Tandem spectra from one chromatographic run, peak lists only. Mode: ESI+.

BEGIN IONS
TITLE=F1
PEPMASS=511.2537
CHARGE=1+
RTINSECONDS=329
81.070 491
83.086 366
85.029 253
85.101 281
95.085 656
97.101 222
109.028 582
109.101 379
111.044 432
111.117 186
123.117 309
127.039 371
132.995 290
139.016 723
155.010 174
191.001 385
201.035 203
211.206 999
285.242 590
311.258 887
339.290 697
511.254 580
END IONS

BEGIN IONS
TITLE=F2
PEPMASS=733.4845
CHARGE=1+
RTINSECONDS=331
81.070 44
89.042 698
125.000 669
184.074 43
187.019 999
547.474 84
END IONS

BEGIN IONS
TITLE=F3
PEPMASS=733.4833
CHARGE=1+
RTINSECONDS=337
81.070 38
89.042 768
95.086 41
125.000 700
184.073 54
187.019 999
547.471 101
END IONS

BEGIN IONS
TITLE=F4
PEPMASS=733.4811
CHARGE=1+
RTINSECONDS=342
81.070 47
89.042 709
93.070 36
95.086 48
98.984 30
125.000 677
184.074 58
187.019 999
547.472 104
END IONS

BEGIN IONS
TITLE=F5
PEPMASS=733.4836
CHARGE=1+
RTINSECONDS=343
81.070 48
89.042 796
95.086 51
98.984 37
121.101 34
125.000 717
184.073 46
187.019 999
547.475 91
END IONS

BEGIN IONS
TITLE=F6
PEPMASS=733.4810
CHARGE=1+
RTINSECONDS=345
81.070 42
89.042 699
95.085 59
125.000 715
135.117 32
184.074 42
187.019 999
547.471 100
END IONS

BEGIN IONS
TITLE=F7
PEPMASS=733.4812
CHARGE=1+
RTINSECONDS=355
81.070 41
89.042 682
93.070 35
95.086 39
98.984 31
121.101 30
125.000 657
184.073 54
187.019 999
547.474 108
592.448 37
END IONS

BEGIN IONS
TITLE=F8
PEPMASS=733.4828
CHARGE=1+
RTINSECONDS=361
81.070 46
89.042 672
95.086 34
98.984 33
125.000 679
184.073 55
187.019 999
547.472 94
END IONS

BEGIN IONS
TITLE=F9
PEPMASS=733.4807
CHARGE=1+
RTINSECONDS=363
81.070 43
89.042 696
98.984 36
125.000 674
184.073 62
187.019 999
547.472 100
END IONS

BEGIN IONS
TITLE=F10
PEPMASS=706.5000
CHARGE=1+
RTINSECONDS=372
115.087 190
327.077 215
383.141 437
439.146 37
439.204 738
495.266 999
551.328 499
607.391 565
663.454 322
END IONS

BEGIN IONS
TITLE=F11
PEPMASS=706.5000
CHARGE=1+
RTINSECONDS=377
115.086 181
327.078 130
383.141 315
439.204 623
495.194 37
495.266 999
551.329 573
607.391 677
663.455 460
END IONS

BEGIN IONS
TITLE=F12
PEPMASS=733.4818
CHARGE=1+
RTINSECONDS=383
89.042 653
93.070 34
125.000 621
184.074 36
187.019 999
447.346 31
547.476 92
END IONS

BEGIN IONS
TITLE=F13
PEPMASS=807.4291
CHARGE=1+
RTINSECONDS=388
184.074 19
198.965 16
270.986 115
273.181 23
286.981 17
288.997 25
297.180 25
329.028 208
555.220 265
579.221 303
607.408 15
807.431 999
END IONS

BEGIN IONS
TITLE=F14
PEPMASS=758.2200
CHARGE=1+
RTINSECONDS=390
91.058 338
149.045 135
167.056 295
184.074 31
221.085 44
225.044 206
239.095 251
281.051 106
283.029 32
285.010 91
299.062 999
342.998 32
344.977 141
355.070 92
359.029 331
415.037 134
429.090 98
503.111 30
727.473 33
END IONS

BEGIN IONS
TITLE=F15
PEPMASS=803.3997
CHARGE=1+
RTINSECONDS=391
198.965 19
228.977 14
270.986 139
273.180 15
288.996 50
293.149 17
329.028 198
389.373 16
426.949 15
555.222 270
575.189 332
649.643 17
801.475 16
803.400 999
END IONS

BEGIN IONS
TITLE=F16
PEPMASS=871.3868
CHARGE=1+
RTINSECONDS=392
270.985 61
293.150 37
329.029 169
345.022 34
555.224 289
575.192 241
803.400 999
END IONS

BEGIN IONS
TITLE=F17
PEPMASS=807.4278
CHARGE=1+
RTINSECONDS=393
95.099 10
97.883 12
170.140 14
182.971 19
198.965 20
199.010 12
228.978 15
270.986 106
273.181 47
297.180 19
329.028 167
349.794 12
511.086 14
555.221 183
579.222 248
749.526 22
807.431 999
END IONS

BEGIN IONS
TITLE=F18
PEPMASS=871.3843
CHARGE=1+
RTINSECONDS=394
270.985 75
329.026 106
555.223 226
575.191 204
803.399 999
END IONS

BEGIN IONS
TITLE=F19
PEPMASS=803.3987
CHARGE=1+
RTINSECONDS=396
182.970 18
198.964 34
270.986 125
273.180 29
286.981 31
288.997 36
293.148 46
329.028 214
555.221 255
575.191 301
803.400 999
END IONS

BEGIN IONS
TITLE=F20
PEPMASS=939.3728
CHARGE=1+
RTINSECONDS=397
91.930 39
149.951 36
270.986 47
293.150 31
329.029 149
345.023 58
363.119 31
555.223 282
575.190 215
753.135 33
803.400 999
END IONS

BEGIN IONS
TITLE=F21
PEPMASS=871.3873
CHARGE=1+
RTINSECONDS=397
91.928 44
270.986 98
293.150 47
329.028 132
555.223 191
575.190 208
803.400 999
END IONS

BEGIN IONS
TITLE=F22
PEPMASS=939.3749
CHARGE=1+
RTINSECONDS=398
112.094 33
148.925 54
270.985 111
329.030 66
345.025 54
432.910 30
468.150 32
555.223 210
575.187 235
783.430 34
803.401 999
END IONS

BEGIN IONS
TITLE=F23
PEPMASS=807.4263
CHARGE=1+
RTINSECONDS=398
184.074 22
270.986 133
292.085 26
297.179 29
329.028 155
555.222 286
579.222 360
628.143 28
708.859 22
807.431 999
END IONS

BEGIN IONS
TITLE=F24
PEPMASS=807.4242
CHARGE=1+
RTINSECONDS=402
109.102 24
270.987 110
325.870 27
329.028 189
367.661 31
527.057 32
555.222 276
579.221 266
581.421 35
807.430 999
END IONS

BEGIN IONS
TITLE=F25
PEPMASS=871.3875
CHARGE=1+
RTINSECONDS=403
270.986 89
293.149 32
329.028 131
345.024 32
555.222 213
575.191 230
803.400 999
END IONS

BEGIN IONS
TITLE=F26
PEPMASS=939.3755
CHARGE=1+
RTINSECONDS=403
148.926 51
270.986 36
329.029 117
345.023 57
371.249 33
555.225 227
575.189 211
803.400 999
END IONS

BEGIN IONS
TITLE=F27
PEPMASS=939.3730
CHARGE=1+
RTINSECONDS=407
148.926 49
270.985 40
329.028 91
345.022 53
555.226 208
567.300 30
575.191 224
803.401 999
END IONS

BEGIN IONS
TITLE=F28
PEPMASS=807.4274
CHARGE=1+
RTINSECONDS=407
80.026 38
126.862 49
173.829 38
270.986 67
307.327 43
311.258 45
329.027 50
363.450 53
555.219 186
579.219 247
581.419 371
666.061 44
807.431 999
END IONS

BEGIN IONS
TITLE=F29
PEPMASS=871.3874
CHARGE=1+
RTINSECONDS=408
270.986 79
273.181 48
293.149 44
329.027 111
555.221 188
575.190 173
803.400 999
END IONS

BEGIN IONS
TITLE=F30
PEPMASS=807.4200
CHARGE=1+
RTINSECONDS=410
126.087 41
174.919 43
182.850 45
193.930 47
288.897 52
317.681 48
329.029 72
345.205 57
555.225 85
579.223 245
581.420 999
807.429 930
END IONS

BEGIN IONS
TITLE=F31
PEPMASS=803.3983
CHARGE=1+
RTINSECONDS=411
182.970 21
198.966 27
228.977 13
270.986 136
273.181 46
286.980 18
288.996 24
293.147 48
329.028 193
453.282 11
555.222 277
575.191 337
803.400 999
END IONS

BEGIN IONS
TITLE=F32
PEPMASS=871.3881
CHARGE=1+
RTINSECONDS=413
270.986 87
329.028 122
555.225 175
575.191 232
803.400 999
END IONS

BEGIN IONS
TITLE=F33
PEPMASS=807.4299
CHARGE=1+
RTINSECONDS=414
270.982 32
311.259 33
345.205 101
351.251 125
555.222 105
571.219 40
579.223 95
581.418 999
807.427 296
END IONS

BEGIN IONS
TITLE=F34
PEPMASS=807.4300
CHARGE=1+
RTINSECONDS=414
329.028 32
345.203 63
351.252 63
555.223 46
579.224 107
581.420 999
807.428 380
END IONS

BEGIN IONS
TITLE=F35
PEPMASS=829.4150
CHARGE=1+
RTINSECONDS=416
270.986 152
293.150 30
329.028 187
371.003 27
475.332 29
502.005 29
575.191 343
581.239 296
666.191 29
829.416 999
END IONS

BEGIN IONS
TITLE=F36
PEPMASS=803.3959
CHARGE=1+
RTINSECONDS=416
98.133 11
198.965 26
210.965 13
270.985 142
273.182 47
286.981 20
288.996 24
293.148 44
309.324 11
312.262 12
329.029 214
370.007 12
393.316 13
457.731 11
473.248 13
555.223 325
558.844 13
575.191 296
803.399 999
END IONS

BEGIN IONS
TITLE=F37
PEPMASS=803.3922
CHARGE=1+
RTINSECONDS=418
81.018 12
91.972 13
96.099 15
117.990 14
133.101 20
213.165 22
266.925 14
270.985 136
273.179 21
293.149 58
311.260 19
329.028 134
342.937 19
518.336 20
555.224 246
575.191 247
803.400 999
END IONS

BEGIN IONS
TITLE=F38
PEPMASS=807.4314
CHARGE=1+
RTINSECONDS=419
345.205 78
351.253 111
577.269 76
581.419 999
807.432 148
END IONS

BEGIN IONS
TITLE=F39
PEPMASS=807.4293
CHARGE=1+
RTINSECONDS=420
345.203 98
351.252 107
581.327 40
581.419 999
807.424 179
END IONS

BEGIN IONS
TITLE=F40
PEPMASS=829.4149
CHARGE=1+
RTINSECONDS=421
119.894 21
247.861 25
270.985 148
293.150 29
329.028 191
500.578 26
575.190 303
581.238 226
694.827 30
829.416 999
END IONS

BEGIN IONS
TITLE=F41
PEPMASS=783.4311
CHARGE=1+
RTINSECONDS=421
198.964 24
270.986 129
273.180 60
288.997 28
329.028 156
555.222 518
783.431 999
END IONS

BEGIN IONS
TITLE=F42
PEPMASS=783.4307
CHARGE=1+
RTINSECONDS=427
198.965 24
270.986 114
273.181 66
286.982 19
288.998 29
329.028 167
555.222 585
783.431 999
END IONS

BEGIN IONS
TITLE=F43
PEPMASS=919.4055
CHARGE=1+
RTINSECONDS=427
148.926 107
232.275 32
270.986 63
273.179 32
292.217 40
329.029 47
345.023 47
540.948 32
555.222 403
783.433 999
794.252 35
824.406 32
END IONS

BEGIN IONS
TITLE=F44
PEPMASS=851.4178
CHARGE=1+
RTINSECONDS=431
270.986 69
273.179 49
329.028 111
555.222 390
783.431 999
END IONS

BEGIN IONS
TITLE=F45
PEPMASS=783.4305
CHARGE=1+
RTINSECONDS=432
198.964 22
270.986 109
273.181 67
286.980 17
288.996 23
329.028 155
555.222 539
783.431 999
END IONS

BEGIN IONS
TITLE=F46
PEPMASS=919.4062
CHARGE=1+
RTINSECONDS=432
148.926 97
270.986 88
329.027 115
345.023 83
555.223 337
783.431 999
END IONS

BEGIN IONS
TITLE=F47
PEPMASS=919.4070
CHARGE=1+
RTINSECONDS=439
148.926 105
270.986 85
273.180 45
329.027 144
345.022 93
555.222 397
783.431 999
END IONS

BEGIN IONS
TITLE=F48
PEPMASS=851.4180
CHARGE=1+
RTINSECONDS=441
270.985 108
273.180 69
329.028 100
555.222 471
783.432 999
END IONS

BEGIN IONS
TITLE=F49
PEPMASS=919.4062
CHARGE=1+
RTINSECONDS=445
91.930 38
148.926 131
270.986 108
273.181 50
329.029 156
345.022 98
555.221 414
783.430 999
END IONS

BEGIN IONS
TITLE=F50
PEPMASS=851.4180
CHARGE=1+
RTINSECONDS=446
270.986 92
273.180 54
329.027 123
555.221 435
783.431 999
END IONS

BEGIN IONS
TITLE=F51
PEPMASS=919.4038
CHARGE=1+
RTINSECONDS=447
148.926 87
270.987 91
273.181 76
329.028 130
345.024 113
555.222 478
783.430 999
END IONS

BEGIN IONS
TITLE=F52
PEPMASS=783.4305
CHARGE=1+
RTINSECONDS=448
198.965 22
270.986 94
273.180 52
286.979 13
288.996 24
329.028 136
453.285 12
555.222 395
783.431 999
END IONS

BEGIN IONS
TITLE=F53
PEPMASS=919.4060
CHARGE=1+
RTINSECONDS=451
148.926 104
270.987 35
273.180 77
329.029 86
345.024 84
555.221 368
783.284 39
783.431 999
END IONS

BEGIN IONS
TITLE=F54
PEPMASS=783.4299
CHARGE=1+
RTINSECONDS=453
198.965 28
270.986 120
273.180 63
288.997 32
329.028 179
555.222 540
783.431 999
END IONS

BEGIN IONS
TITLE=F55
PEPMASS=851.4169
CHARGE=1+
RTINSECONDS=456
270.986 101
273.181 51
329.028 111
345.022 31
555.221 427
783.431 999
END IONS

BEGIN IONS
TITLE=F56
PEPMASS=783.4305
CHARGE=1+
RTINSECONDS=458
198.965 30
270.986 118
273.180 74
286.980 21
288.997 30
329.028 180
555.222 611
783.431 999
END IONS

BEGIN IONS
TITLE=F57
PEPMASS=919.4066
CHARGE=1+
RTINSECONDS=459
148.925 108
270.985 101
273.180 47
288.995 42
329.028 151
345.023 123
555.223 532
783.432 999
END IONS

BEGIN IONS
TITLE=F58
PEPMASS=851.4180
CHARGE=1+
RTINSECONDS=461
270.986 81
273.180 56
329.028 124
555.222 400
783.431 999
END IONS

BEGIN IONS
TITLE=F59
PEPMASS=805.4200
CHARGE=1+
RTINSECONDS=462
95.963 26
156.151 29
184.774 28
198.975 48
217.746 30
270.986 133
288.996 39
295.164 34
329.028 219
399.351 29
492.899 39
555.222 263
577.206 372
750.208 34
805.415 999
END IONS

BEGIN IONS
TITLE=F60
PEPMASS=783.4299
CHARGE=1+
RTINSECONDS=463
198.965 29
270.986 135
273.180 83
286.980 19
288.996 34
329.028 188
453.280 20
555.222 617
557.419 69
783.431 999
END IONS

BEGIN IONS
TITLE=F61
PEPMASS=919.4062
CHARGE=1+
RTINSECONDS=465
148.926 116
329.028 68
345.024 44
555.221 297
783.431 999
END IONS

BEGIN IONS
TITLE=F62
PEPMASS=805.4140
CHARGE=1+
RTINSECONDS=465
91.926 26
91.931 19
105.923 16
198.976 22
270.987 118
295.165 29
329.028 122
349.352 18
555.222 252
577.204 287
737.439 25
805.415 999
END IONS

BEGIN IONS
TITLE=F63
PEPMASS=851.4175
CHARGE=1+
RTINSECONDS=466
270.986 83
273.180 41
329.028 105
555.221 423
783.431 999
END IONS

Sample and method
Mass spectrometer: Q-Exactive
Run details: run type: blank
Title: Pseudonitzschia Metabolomes
MassIVE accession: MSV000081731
